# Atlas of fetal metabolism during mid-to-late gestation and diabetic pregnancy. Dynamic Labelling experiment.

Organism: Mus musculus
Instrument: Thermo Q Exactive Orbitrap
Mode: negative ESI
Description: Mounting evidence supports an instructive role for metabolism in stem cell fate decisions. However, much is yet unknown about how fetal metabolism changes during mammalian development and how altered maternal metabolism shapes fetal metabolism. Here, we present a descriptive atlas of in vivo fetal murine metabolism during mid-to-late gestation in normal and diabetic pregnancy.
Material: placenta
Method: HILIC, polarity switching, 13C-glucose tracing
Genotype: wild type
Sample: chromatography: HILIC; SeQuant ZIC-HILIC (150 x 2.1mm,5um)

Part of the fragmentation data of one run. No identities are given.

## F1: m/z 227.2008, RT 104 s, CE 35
strong (>30%): 227.201

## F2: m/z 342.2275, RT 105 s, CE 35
strong (>30%): 186.112 143.106 172.097 157.122 216.123
medium (5-30%): 202.107 173.117 125.096 187.133 154.122 170.117 198.113 111.080 140.107

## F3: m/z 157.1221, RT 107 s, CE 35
strong (>30%): 157.122
weak (<5%): 127.112 113.095 113.059 63.015

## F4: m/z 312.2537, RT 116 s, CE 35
strong (>30%): 170.118 141.127 294.244 156.102 127.111 292.227 184.133 71.049 276.232 155.143
medium (5-30%): 58.028 111.080 125.096 152.106

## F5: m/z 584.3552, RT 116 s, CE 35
strong (>30%): 283.264 152.995 78.958
medium (5-30%): 125.000 180.018 437.266 96.968 111.955 492.308
weak (<5%): 163.015 179.010 463.282 136.999 238.084

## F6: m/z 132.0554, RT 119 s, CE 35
strong (>30%): 115.919
medium (5-30%): 91.187 68.995 85.672 95.548 65.013 52.736 54.329 52.868

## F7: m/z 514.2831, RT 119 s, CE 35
strong (>30%): 514.283
weak (<5%): 187.096 125.096 186.113 173.080 111.080 355.328 374.054 172.096 287.952 106.980 152.994 222.907

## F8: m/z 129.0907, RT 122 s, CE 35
strong (>30%): 87.044 85.064
medium (5-30%): 89.013 57.390 76.663 56.524 54.525

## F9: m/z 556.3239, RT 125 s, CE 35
strong (>30%): 255.232 152.994 78.958
medium (5-30%): 125.000 180.018 409.236 96.968 111.955
weak (<5%): 464.276 435.252 163.016 179.010 137.000

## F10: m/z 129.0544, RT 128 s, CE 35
strong (>30%): 129.054 68.994 58.992
medium (5-30%): 85.028 83.049 122.103 64.959 85.064

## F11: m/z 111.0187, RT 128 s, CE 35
strong (>30%): 111.019 83.049
medium (5-30%): 90.033 109.065 54.049 52.068

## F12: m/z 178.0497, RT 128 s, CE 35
strong (>30%): 87.008 108.933 161.045 140.893

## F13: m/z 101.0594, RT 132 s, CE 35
strong (>30%): 57.033 95.011 97.030 93.894

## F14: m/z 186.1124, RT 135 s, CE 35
strong (>30%): 125.096 186.112
medium (5-30%): 142.122 97.064
weak (<5%): 169.086

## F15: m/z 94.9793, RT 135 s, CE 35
strong (>30%): 76.969 94.979

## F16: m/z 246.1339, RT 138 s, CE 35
strong (>30%): 75.007 246.134
medium (5-30%): 72.992 170.117
weak (<5%): 200.128

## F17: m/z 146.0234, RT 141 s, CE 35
strong (>30%): 87.007 68.673 92.024 61.728 88.783 80.620 52.343 53.203

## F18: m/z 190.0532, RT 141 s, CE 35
strong (>30%): 148.042 142.050 84.044
medium (5-30%): 190.053 98.060 144.044 112.039
weak (<5%): 118.065 86.920

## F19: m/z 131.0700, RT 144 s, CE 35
strong (>30%): 115.919
weak (<5%): 87.938 106.040 55.011

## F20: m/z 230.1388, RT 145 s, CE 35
strong (>30%): 59.013 170.117 172.097 75.007
medium (5-30%): 230.139 142.122 111.080
weak (<5%): 152.106 202.108

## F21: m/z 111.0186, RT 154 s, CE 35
strong (>30%): 111.019 67.018
medium (5-30%): 83.049 107.993 89.112

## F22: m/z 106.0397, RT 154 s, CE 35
strong (>30%): 106.040
medium (5-30%): 65.013 64.018

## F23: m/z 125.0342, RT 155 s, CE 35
strong (>30%): 125.034
medium (5-30%): 97.065
weak (<5%): 123.080 69.033 95.049 88.951 57.033 55.060

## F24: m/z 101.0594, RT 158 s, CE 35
strong (>30%): 101.059
weak (<5%): 56.994 68.967 62.954 84.091

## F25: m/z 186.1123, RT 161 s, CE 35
strong (>30%): 125.096 186.112
medium (5-30%): 142.122 97.064
weak (<5%): 168.102 169.085

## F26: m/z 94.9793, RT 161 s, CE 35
strong (>30%): 76.969 94.979

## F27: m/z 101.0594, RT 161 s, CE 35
strong (>30%): 59.012 97.007 81.784 69.037 50.292 52.638 52.593

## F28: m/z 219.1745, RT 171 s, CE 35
strong (>30%): 219.175
weak (<5%): 92.095 123.043

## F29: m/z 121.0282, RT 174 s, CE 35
strong (>30%): 121.028
medium (5-30%): 79.956 93.033
weak (<5%): 94.992 63.090 67.091

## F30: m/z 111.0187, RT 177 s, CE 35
strong (>30%): 111.019
medium (5-30%): 83.049 83.012 65.022 65.073

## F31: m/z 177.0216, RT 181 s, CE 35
strong (>30%): 90.922 108.933 72.992 161.044 87.007 80.964

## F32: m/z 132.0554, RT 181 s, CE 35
strong (>30%): 115.919
medium (5-30%): 127.601 95.470 76.551 63.359 63.216 68.738

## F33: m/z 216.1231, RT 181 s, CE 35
strong (>30%): 80.964 108.635 93.233 93.104 69.209 93.392 61.564 59.392

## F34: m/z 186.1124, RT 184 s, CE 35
strong (>30%): 125.096 186.112
medium (5-30%): 97.065 142.122
weak (<5%): 168.101

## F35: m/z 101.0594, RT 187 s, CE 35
strong (>30%): 57.033
medium (5-30%): 74.618 85.028 99.086 57.492 61.564

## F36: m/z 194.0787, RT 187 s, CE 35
strong (>30%): 79.956 177.895 152.038
medium (5-30%): 82.970

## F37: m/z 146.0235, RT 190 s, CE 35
strong (>30%): 88.291 79.814 60.712

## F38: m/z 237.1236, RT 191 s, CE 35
strong (>30%): 237.124
medium (5-30%): 193.134
weak (<5%): 215.030 123.139 56.961

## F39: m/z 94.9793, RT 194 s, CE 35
strong (>30%): 76.969 94.979

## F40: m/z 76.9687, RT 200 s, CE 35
strong (>30%): 76.969
weak (<5%): 59.966

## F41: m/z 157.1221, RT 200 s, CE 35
strong (>30%): 157.122
medium (5-30%): 113.059
weak (<5%): 129.054 130.040

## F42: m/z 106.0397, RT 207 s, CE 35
strong (>30%): 106.040
medium (5-30%): 65.013 64.018

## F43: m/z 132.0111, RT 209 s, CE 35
strong (>30%): 132.011 91.029
medium (5-30%): 67.029 81.045 105.045 74.957 75.934

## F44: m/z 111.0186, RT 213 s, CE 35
strong (>30%): 111.019
medium (5-30%): 79.956
weak (<5%): 80.964 95.951 83.012 96.032

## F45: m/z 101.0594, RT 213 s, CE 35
strong (>30%): 57.033
medium (5-30%): 66.854 73.047 59.691

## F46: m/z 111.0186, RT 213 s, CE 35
strong (>30%): 68.994
medium (5-30%): 85.028 64.456 57.266 80.697 84.679 70.165 65.296

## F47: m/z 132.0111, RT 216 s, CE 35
strong (>30%): 115.919
medium (5-30%): 106.040 87.008 106.048 71.012 91.029 92.032

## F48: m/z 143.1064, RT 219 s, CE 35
strong (>30%): 143.106
medium (5-30%): 74.023 99.044
weak (<5%): 125.058 115.039 79.937 98.946 78.999

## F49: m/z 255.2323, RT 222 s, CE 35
strong (>30%): 255.233
weak (<5%): 166.053

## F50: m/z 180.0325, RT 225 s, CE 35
strong (>30%): 163.039 135.044 119.049
medium (5-30%): 72.992 109.008 176.145 53.994

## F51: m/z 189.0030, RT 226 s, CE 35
strong (>30%): 89.023 59.013
medium (5-30%): 71.012 143.045 155.045 117.018 72.992 74.023 73.028 99.055
weak (<5%): 143.090 127.075

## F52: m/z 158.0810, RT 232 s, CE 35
strong (>30%): 158.081 97.065 114.091
medium (5-30%): 95.049
weak (<5%): 83.049 140.070 141.054

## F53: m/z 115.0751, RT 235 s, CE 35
strong (>30%): 115.075 71.013
medium (5-30%): 71.049
weak (<5%): 59.013 70.091

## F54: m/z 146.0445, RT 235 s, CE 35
strong (>30%): 119.049 87.007 111.802 129.018 91.184 52.366 85.809

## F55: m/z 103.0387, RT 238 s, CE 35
strong (>30%): 59.013
medium (5-30%): 103.039

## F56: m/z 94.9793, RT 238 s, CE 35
strong (>30%): 76.969 94.979

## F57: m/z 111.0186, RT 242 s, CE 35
strong (>30%): 68.994
medium (5-30%): 85.028 98.070 75.938

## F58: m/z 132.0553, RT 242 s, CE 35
strong (>30%): 115.919
medium (5-30%): 106.040 113.926 115.019 74.078 50.987

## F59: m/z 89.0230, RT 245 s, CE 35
strong (>30%): 89.023
weak (<5%): 71.013 87.007

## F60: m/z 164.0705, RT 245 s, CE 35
strong (>30%): 147.044 164.071 72.008

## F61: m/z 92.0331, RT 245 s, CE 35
strong (>30%): 92.033
weak (<5%): 90.018 74.022 65.013

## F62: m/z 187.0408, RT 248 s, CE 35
strong (>30%): 187.041 115.019
weak (<5%): 71.012

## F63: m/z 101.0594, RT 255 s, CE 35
strong (>30%): 101.059
weak (<5%): 56.994 87.823 78.725

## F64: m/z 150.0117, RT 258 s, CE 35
strong (>30%): 98.006 150.012 123.001
medium (5-30%): 118.040 96.985 122.974 57.974 63.961
weak (<5%): 58.028

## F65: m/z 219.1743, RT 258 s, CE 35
strong (>30%): 219.174
weak (<5%): 157.076 77.060 183.125 188.142

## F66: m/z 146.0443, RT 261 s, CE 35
strong (>30%): 146.044 102.055 74.023
medium (5-30%): 58.028 84.044 100.038
weak (<5%): 86.023 128.901 78.069

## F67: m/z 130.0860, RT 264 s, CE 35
strong (>30%): 130.086
weak (<5%): 84.081

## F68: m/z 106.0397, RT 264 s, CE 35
strong (>30%): 106.040
medium (5-30%): 65.013 64.018
weak (<5%): 79.029 69.029

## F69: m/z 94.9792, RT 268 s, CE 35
strong (>30%): 76.969 94.979
weak (<5%): 79.956

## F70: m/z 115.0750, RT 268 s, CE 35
strong (>30%): 115.075
medium (5-30%): 71.012 71.049 59.013

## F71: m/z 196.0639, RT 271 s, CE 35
strong (>30%): 196.063 110.071 154.061
medium (5-30%): 79.956 80.964 90.945 106.910

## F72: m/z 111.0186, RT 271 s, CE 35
strong (>30%): 111.019
medium (5-30%): 83.013 61.987

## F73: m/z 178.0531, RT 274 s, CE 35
strong (>30%): 108.933 61.987 90.922 87.008

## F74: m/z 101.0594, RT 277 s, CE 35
strong (>30%): 73.028 59.012 79.893 81.844 58.784 55.364

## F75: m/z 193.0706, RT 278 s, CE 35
strong (>30%): 101.023 71.012 85.028 73.028
medium (5-30%): 59.012 113.023 83.012 99.008 72.992 79.095 53.046 73.032

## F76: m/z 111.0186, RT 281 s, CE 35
strong (>30%): 68.994
medium (5-30%): 85.028 69.033 96.008

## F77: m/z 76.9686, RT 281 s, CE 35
strong (>30%): 76.969
weak (<5%): 59.966

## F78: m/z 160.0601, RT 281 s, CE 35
strong (>30%): 128.034
medium (5-30%): 60.992
weak (<5%): 74.023

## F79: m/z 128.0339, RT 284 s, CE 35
strong (>30%): 128.034
weak (<5%): 82.028

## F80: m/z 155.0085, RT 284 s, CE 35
strong (>30%): 111.019

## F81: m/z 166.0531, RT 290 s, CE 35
strong (>30%): 81.952
medium (5-30%): 125.034 153.004 82.959 79.956

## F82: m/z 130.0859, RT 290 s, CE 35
strong (>30%): 130.086

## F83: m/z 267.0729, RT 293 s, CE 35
strong (>30%): 135.030
medium (5-30%): 267.073

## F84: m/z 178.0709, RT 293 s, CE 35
strong (>30%): 60.992 118.050
medium (5-30%): 116.070
weak (<5%): 79.956

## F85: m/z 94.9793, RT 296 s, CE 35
strong (>30%): 76.969 94.979

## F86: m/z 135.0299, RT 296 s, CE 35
strong (>30%): 135.030 92.024
weak (<5%): 94.979 126.030 65.013 75.007

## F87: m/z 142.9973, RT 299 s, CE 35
strong (>30%): 101.071 101.059 74.023
medium (5-30%): 127.050 84.044 118.040 83.032 88.039 56.994 99.080 71.049 83.049 100.050 61.941

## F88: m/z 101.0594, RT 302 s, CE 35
strong (>30%): 59.013 73.028
medium (5-30%): 83.020 51.933

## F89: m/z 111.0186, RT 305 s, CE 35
strong (>30%): 111.018 83.013
medium (5-30%): 108.904 52.910

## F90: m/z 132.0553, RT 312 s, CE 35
strong (>30%): 115.919
medium (5-30%): 92.377 75.607 101.643 62.288 54.114 62.437 57.570 50.932

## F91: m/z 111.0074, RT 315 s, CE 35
strong (>30%): 68.994
medium (5-30%): 85.028 60.027 59.087
